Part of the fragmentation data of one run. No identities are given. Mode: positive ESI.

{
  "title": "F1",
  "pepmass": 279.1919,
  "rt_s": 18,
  "msms": [
  {"mass_to_charge": 150.981, "i": 4},
  {"mass_to_charge": 160.134, "i": 68},
  {"mass_to_charge": 161.139, "i": 12},
  {"mass_to_charge": 162.114, "i": 100},
  {"mass_to_charge": 163.118, "i": 20},
  {"mass_to_charge": 221.019, "i": 7},
  {"mass_to_charge": 262.126, "i": 4},
  {"mass_to_charge": 279.189, "i": 8}
]
}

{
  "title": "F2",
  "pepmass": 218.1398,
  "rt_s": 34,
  "msms": [
  {"mass_to_charge": 85.016, "i": 9},
  {"mass_to_charge": 85.030, "i": 39},
  {"mass_to_charge": 86.030, "i": 6},
  {"mass_to_charge": 143.005, "i": 5},
  {"mass_to_charge": 158.059, "i": 5},
  {"mass_to_charge": 159.065, "i": 33},
  {"mass_to_charge": 160.069, "i": 8},
  {"mass_to_charge": 172.097, "i": 5},
  {"mass_to_charge": 207.049, "i": 7},
  {"mass_to_charge": 218.141, "i": 100}
]
}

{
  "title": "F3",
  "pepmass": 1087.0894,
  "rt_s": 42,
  "msms": [
  {"mass_to_charge": 120.083, "i": 6},
  {"mass_to_charge": 152.060, "i": 4},
  {"mass_to_charge": 166.090, "i": 17},
  {"mass_to_charge": 284.102, "i": 4},
  {"mass_to_charge": 559.150, "i": 5},
  {"mass_to_charge": 790.002, "i": 4},
  {"mass_to_charge": 921.875, "i": 6},
  {"mass_to_charge": 922.007, "i": 100},
  {"mass_to_charge": 923.018, "i": 21}
]
}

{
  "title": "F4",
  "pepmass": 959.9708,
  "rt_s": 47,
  "msms": [
  {"mass_to_charge": 137.046, "i": 40},
  {"mass_to_charge": 307.066, "i": 12},
  {"mass_to_charge": 317.720, "i": 23},
  {"mass_to_charge": 321.931, "i": 15},
  {"mass_to_charge": 485.847, "i": 12},
  {"mass_to_charge": 720.420, "i": 12},
  {"mass_to_charge": 769.531, "i": 14},
  {"mass_to_charge": 921.998, "i": 28},
  {"mass_to_charge": 957.987, "i": 16},
  {"mass_to_charge": 959.962, "i": 100}
]
}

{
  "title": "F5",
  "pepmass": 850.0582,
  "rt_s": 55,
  "msms": [
  {"mass_to_charge": 271.946, "i": 12},
  {"mass_to_charge": 428.498, "i": 9},
  {"mass_to_charge": 624.085, "i": 8},
  {"mass_to_charge": 671.433, "i": 10},
  {"mass_to_charge": 675.984, "i": 14},
  {"mass_to_charge": 693.999, "i": 15},
  {"mass_to_charge": 808.002, "i": 100},
  {"mass_to_charge": 809.011, "i": 21},
  {"mass_to_charge": 820.579, "i": 9},
  {"mass_to_charge": 850.060, "i": 48}
]
}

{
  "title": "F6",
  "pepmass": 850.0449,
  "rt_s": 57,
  "msms": [
  {"mass_to_charge": 182.960, "i": 11},
  {"mass_to_charge": 293.923, "i": 13},
  {"mass_to_charge": 517.441, "i": 11},
  {"mass_to_charge": 563.974, "i": 18},
  {"mass_to_charge": 672.958, "i": 13},
  {"mass_to_charge": 675.977, "i": 31},
  {"mass_to_charge": 681.012, "i": 16},
  {"mass_to_charge": 807.847, "i": 12},
  {"mass_to_charge": 808.004, "i": 100},
  {"mass_to_charge": 809.996, "i": 18}
]
}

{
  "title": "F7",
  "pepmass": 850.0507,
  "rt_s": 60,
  "msms": [
  {"mass_to_charge": 314.214, "i": 11},
  {"mass_to_charge": 353.881, "i": 10},
  {"mass_to_charge": 365.101, "i": 16},
  {"mass_to_charge": 431.949, "i": 11},
  {"mass_to_charge": 451.949, "i": 16},
  {"mass_to_charge": 471.986, "i": 10},
  {"mass_to_charge": 523.944, "i": 13},
  {"mass_to_charge": 695.039, "i": 10},
  {"mass_to_charge": 807.996, "i": 100},
  {"mass_to_charge": 809.008, "i": 28}
]
}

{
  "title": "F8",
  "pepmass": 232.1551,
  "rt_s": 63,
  "msms": [
  {"mass_to_charge": 85.031, "i": 15},
  {"mass_to_charge": 120.084, "i": 8},
  {"mass_to_charge": 151.075, "i": 11},
  {"mass_to_charge": 160.994, "i": 9},
  {"mass_to_charge": 173.081, "i": 14},
  {"mass_to_charge": 176.972, "i": 9},
  {"mass_to_charge": 189.009, "i": 8},
  {"mass_to_charge": 207.974, "i": 11},
  {"mass_to_charge": 215.104, "i": 6},
  {"mass_to_charge": 232.157, "i": 100}
]
}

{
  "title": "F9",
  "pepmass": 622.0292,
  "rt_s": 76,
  "msms": [
  {"mass_to_charge": 210.115, "i": 9},
  {"mass_to_charge": 245.937, "i": 8},
  {"mass_to_charge": 267.940, "i": 6},
  {"mass_to_charge": 276.154, "i": 6},
  {"mass_to_charge": 289.956, "i": 5},
  {"mass_to_charge": 329.967, "i": 6},
  {"mass_to_charge": 334.944, "i": 7},
  {"mass_to_charge": 476.003, "i": 6},
  {"mass_to_charge": 540.015, "i": 15},
  {"mass_to_charge": 622.024, "i": 100}
]
}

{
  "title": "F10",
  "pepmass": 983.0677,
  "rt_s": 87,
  "msms": [
  {"mass_to_charge": 134.999, "i": 6},
  {"mass_to_charge": 489.505, "i": 8},
  {"mass_to_charge": 526.500, "i": 6},
  {"mass_to_charge": 543.959, "i": 6},
  {"mass_to_charge": 677.972, "i": 7},
  {"mass_to_charge": 789.993, "i": 13},
  {"mass_to_charge": 850.966, "i": 7},
  {"mass_to_charge": 922.011, "i": 100},
  {"mass_to_charge": 923.014, "i": 21},
  {"mass_to_charge": 923.098, "i": 8}
]
}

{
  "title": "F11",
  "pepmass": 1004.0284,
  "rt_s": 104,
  "msms": [
  {"mass_to_charge": 86.064, "i": 13},
  {"mass_to_charge": 402.935, "i": 13},
  {"mass_to_charge": 593.203, "i": 12},
  {"mass_to_charge": 797.849, "i": 16},
  {"mass_to_charge": 882.865, "i": 13},
  {"mass_to_charge": 920.089, "i": 12},
  {"mass_to_charge": 943.816, "i": 12},
  {"mass_to_charge": 943.896, "i": 11},
  {"mass_to_charge": 943.985, "i": 100},
  {"mass_to_charge": 944.972, "i": 13}
]
}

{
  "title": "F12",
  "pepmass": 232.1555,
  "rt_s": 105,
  "msms": [
  {"mass_to_charge": 85.028, "i": 12},
  {"mass_to_charge": 173.081, "i": 8},
  {"mass_to_charge": 177.012, "i": 6},
  {"mass_to_charge": 180.014, "i": 8},
  {"mass_to_charge": 190.969, "i": 6},
  {"mass_to_charge": 192.998, "i": 9},
  {"mass_to_charge": 207.054, "i": 6},
  {"mass_to_charge": 208.939, "i": 10},
  {"mass_to_charge": 214.994, "i": 6},
  {"mass_to_charge": 232.152, "i": 100}
]
}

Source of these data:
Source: Mus musculus
Mass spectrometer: Bruker impact HD (Q-TOF)
Preparation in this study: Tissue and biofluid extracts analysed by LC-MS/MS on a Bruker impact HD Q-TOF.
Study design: Metabolomics of maternal and fetal tissues and biofluids in a mouse maternal immune stimulation (MIA) model at embryonic day 17.5. Dams were injected with saline or poly(I:C), and many organs were sampled to study the fetomaternal metabolome and the microbiome's role.
Treatment: saline (vehicle control)
Material: placenta
Time: embryonic day 17.5
Study: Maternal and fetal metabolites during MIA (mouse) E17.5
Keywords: Microbiome, pregnancy, fetomaternal
MassIVE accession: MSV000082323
